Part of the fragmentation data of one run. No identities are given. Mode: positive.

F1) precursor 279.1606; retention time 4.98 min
173.043, 1000 | 249.056, 125 | 107.072, 108 | 157.048, 97 | 81.033, 92 | 99.006, 89 | 187.058, 89 | 221.115, 87 | 159.965, 84 | 201.040, 74 | 206.045, 68 | 225.048, 63 | 261.150, 59 | 277.139, 57

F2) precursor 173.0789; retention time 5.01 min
173.082, 1000 | 99.048, 167 | 123.011, 163 | 131.031, 124 | 158.083, 115 | 102.090, 109

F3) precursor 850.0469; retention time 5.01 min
808.003, 1000 | 850.036, 297 | 808.985, 243 | 543.963, 175 | 765.947, 160 | 320.951, 132 | 675.980, 127 | 577.151, 122 | 229.154, 119 | 754.993, 119 | 695.981, 116 | 339.935, 109 | 809.241, 107 | 227.936, 106 | 299.932, 104 | 487.173, 94 | 203.035, 89 | 230.919, 89 | 501.040, 89 | 593.845, 86 | 251.980, 84 | 241.959, 81 | 640.937, 81 | 311.145, 79 | 269.938, 71 | 233.132, 68 | 449.965, 61 | 359.950, 59 | 482.006, 59 | 671.158, 59 | 276.068, 56 | 847.718, 53 | 471.963, 51 | 847.114, 51 | 655.979, 43 | 575.207, 40

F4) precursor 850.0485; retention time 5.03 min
808.006, 1000 | 808.995, 187 | 246.921, 117 | 359.945, 108 | 850.047, 101 | 675.979, 98 | 280.161, 96 | 339.929, 76 | 525.129, 70 | 299.944, 69 | 234.938, 66 | 661.107, 66 | 226.917, 61 | 177.996, 60 | 412.918, 60 | 495.308, 60 | 572.066, 58 | 329.975, 57 | 637.413, 57 | 765.986, 54 | 300.923, 53 | 515.960, 50 | 451.954, 49 | 583.949, 49 | 652.864, 48 | 299.914, 47 | 363.797, 47 | 564.878, 47 | 769.027, 47 | 232.051, 46 | 411.935, 46 | 341.903, 43 | 695.983, 42 | 655.977, 37 | 618.983, 36 | 263.165, 34

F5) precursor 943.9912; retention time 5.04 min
943.991, 1000 | 279.013, 124 | 901.652, 122 | 891.372, 114 | 159.086, 101 | 657.097, 89 | 278.881, 85 | 196.037, 83 | 501.803, 83 | 727.056, 83 | 817.115, 83 | 644.212, 81 | 386.314, 72 | 786.957, 66 | 887.178, 64 | 349.895, 62 | 373.069, 60 | 337.116, 54 | 910.858, 54 | 678.992, 43 | 398.978, 35 | 882.874, 25

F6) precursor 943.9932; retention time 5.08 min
943.999, 1000 | 425.118, 148 | 279.158, 146 | 340.107, 102 | 675.163, 102 | 175.034, 100 | 307.066, 90 | 605.288, 90 | 245.128, 88 | 257.119, 88 | 345.030, 88 | 178.005, 86 | 671.234, 80 | 601.030, 76 | 927.738, 74 | 536.916, 72 | 365.171, 58 | 291.050, 44 | 383.206, 34

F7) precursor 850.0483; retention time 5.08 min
807.998, 1000 | 850.057, 332 | 809.005, 260 | 320.919, 148 | 339.943, 125 | 813.869, 102 | 593.141, 101 | 679.062, 96 | 718.323, 94 | 581.051, 93 | 766.999, 93 | 237.960, 91 | 451.951, 88 | 676.960, 80 | 765.939, 80 | 173.990, 75 | 285.136, 73 | 674.928, 72 | 365.983, 68 | 655.982, 68 | 544.964, 67 | 765.973, 67 | 593.266, 63 | 227.125, 62 | 789.980, 62 | 543.950, 60 | 391.936, 57 | 216.950, 55 | 411.946, 55 | 538.253, 55 | 787.966, 55 | 302.930, 54 | 563.951, 54 | 675.981, 54 | 745.209, 54 | 635.973, 52

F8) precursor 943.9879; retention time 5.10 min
943.990, 1000 | 353.118, 181 | 176.951, 124 | 637.951, 101 | 365.128, 96 | 541.801, 96 | 728.007, 89 | 411.220, 85 | 619.976, 80 | 355.986, 78 | 419.787, 69 | 927.199, 60 | 648.890, 57 | 395.106, 50 | 753.741, 41

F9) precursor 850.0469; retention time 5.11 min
807.998, 1000 | 850.042, 320 | 299.931, 154 | 655.978, 114 | 675.981, 96 | 256.970, 89 | 715.046, 83 | 359.956, 80 | 323.956, 78 | 809.007, 77 | 270.923, 75 | 441.894, 75 | 543.950, 70 | 389.938, 68 | 848.098, 68 | 772.686, 67 | 319.932, 65 | 227.004, 62 | 773.007, 62 | 446.764, 60 | 251.170, 58 | 260.883, 52 | 317.853, 52 | 325.165, 52 | 328.967, 51 | 451.940, 51 | 523.932, 49 | 440.988, 46 | 793.737, 46 | 436.955, 43 | 339.940, 42 | 563.971, 40 | 765.923, 40 | 441.991, 37 | 805.490, 36 | 635.946, 35

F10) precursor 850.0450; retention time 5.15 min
808.001, 1000 | 850.036, 479 | 675.989, 212 | 809.026, 212 | 808.991, 180 | 372.995, 165 | 765.956, 144 | 254.970, 142 | 564.969, 135 | 207.926, 108 | 451.960, 108 | 541.965, 106 | 272.127, 104 | 290.794, 97 | 328.974, 95 | 289.950, 93 | 796.402, 93 | 245.938, 87 | 324.157, 87 | 301.964, 85 | 527.044, 85 | 636.951, 81 | 516.962, 74 | 655.976, 72 | 395.368, 68 | 378.177, 64 | 594.003, 61 | 411.930, 59 | 544.963, 55 | 563.972, 55 | 847.467, 55 | 339.055, 53 | 319.929, 51 | 812.067, 51 | 766.979, 45 | 626.863, 34

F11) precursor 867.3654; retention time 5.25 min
453.169, 1000 | 454.175, 304 | 455.167, 101 | 289.039, 55 | 299.190, 47 | 831.222, 41 | 451.257, 40 | 691.420, 37 | 457.121, 36 | 245.001, 35 | 274.001, 35 | 245.834, 32 | 378.206, 31

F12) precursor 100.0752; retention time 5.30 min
100.076, 1000 | 100.117, 92 | 100.214, 17

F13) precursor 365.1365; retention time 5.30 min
365.141, 1000 | 341.234, 207 | 303.998, 198 | 363.248, 180 | 349.299, 165 | 287.125, 125 | 281.245, 116 | 324.188, 116 | 363.220, 98 | 269.167, 85

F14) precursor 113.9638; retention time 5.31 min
114.090, 1000 | 113.058, 334 | 112.968, 233 | 113.035, 230 | 113.072, 195 | 113.963, 189

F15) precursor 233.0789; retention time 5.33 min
233.079, 1000 | 111.041, 158 | 173.052, 154 | 141.077, 151 | 159.999, 94 | 176.118, 94 | 217.106, 78 | 215.088, 76 | 181.130, 30

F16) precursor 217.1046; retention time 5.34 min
171.141, 1000 | 199.128, 928 | 199.026, 443 | 135.120, 423 | 85.040, 227 | 201.800, 124

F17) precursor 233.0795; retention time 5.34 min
233.078, 1000 | 209.070, 262 | 175.066, 182 | 215.072, 182 | 203.015, 126 | 212.021, 112 | 125.017, 107 | 191.029, 96 | 217.145, 64

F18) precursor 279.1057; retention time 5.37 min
173.041, 1000 | 149.026, 229 | 99.006, 164 | 174.043, 144 | 150.032, 79 | 97.069, 75 | 173.115, 75 | 263.118, 74 | 107.075, 72 | 167.021, 71 | 243.119, 71 | 202.158, 64 | 261.149, 62 | 97.025, 58 | 213.955, 55 | 249.058, 55 | 263.223, 55 | 125.060, 54 | 257.066, 47 | 260.249, 45 | 261.222, 40 | 277.180, 30

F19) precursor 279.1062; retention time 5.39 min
173.043, 1000 | 150.027, 131 | 220.993, 129 | 149.022, 112 | 170.114, 105 | 171.028, 80 | 189.071, 78 | 277.211, 78 | 239.084, 73 | 208.010, 34

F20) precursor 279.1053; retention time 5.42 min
173.043, 1000 | 279.104, 541 | 122.060, 111 | 149.025, 109 | 99.043, 87 | 199.140, 75 | 277.219, 71 | 170.089, 68 | 277.145, 67 | 174.040, 65 | 99.002, 62 | 149.134, 60 | 205.081, 60 | 157.041, 56 | 273.130, 56

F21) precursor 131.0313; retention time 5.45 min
131.032, 1000 | 130.087, 332 | 131.003, 130 | 130.123, 111 | 131.157, 68 | 130.158, 58

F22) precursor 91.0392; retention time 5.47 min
91.039, 1000 | 75.046, 111

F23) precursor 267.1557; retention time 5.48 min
267.159, 1000 | 122.062, 266 | 143.066, 203 | 254.999, 192 | 249.109, 189 | 243.056, 175 | 193.078, 164 | 221.217, 161 | 117.096, 154 | 207.031, 154 | 251.181, 119

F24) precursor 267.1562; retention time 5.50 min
153.051, 1000 | 115.008, 967 | 101.062, 711 | 249.188, 666 | 167.174, 633 | 207.143, 633 | 244.014, 633 | 167.026, 611 | 207.210, 589 | 209.081, 589 | 188.001, 555 | 251.199, 544 | 184.146, 489 | 167.063, 444 | 167.140, 433 | 265.132, 333

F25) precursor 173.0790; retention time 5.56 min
173.079, 1000 | 131.034, 199 | 97.063, 186 | 117.920, 184 | 155.108, 166 | 160.028, 148 | 95.085, 115 | 99.005, 99 | 157.084, 77

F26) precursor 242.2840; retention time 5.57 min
242.287, 1000 | 225.159, 302 | 175.030, 298 | 173.993, 233 | 226.208, 180 | 185.094, 171 | 223.123, 139 | 184.784, 49

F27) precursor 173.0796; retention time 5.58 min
173.080, 1000 | 131.931, 181 | 131.990, 35

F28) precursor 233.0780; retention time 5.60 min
233.078, 1000 | 231.144, 132 | 215.135, 124 | 165.122, 122 | 191.962, 107 | 209.070, 101 | 190.965, 93 | 192.105, 81 | 177.007, 72 | 215.160, 41 | 217.926, 39

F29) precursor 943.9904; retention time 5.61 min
943.988, 1000 | 215.109, 211 | 901.033, 211 | 287.027, 143 | 299.030, 134 | 789.059, 116 | 722.085, 110 | 305.039, 107 | 402.890, 107 | 591.632, 104 | 514.761, 101 | 900.190, 101 | 903.965, 95 | 611.366, 92 | 654.790, 80 | 922.588, 80 | 606.498, 74 | 325.240, 68 | 422.888, 51 | 663.763, 51 | 720.065, 48 | 493.912, 42

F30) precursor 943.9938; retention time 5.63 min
943.983, 1000 | 179.056, 278 | 706.235, 203 | 787.020, 157 | 392.859, 154 | 643.113, 108 | 923.903, 108 | 850.072, 105 | 773.914, 101 | 875.242, 85 | 650.193, 78 | 878.986, 72 | 274.984, 59

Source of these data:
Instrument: maXis
Run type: blank
Title: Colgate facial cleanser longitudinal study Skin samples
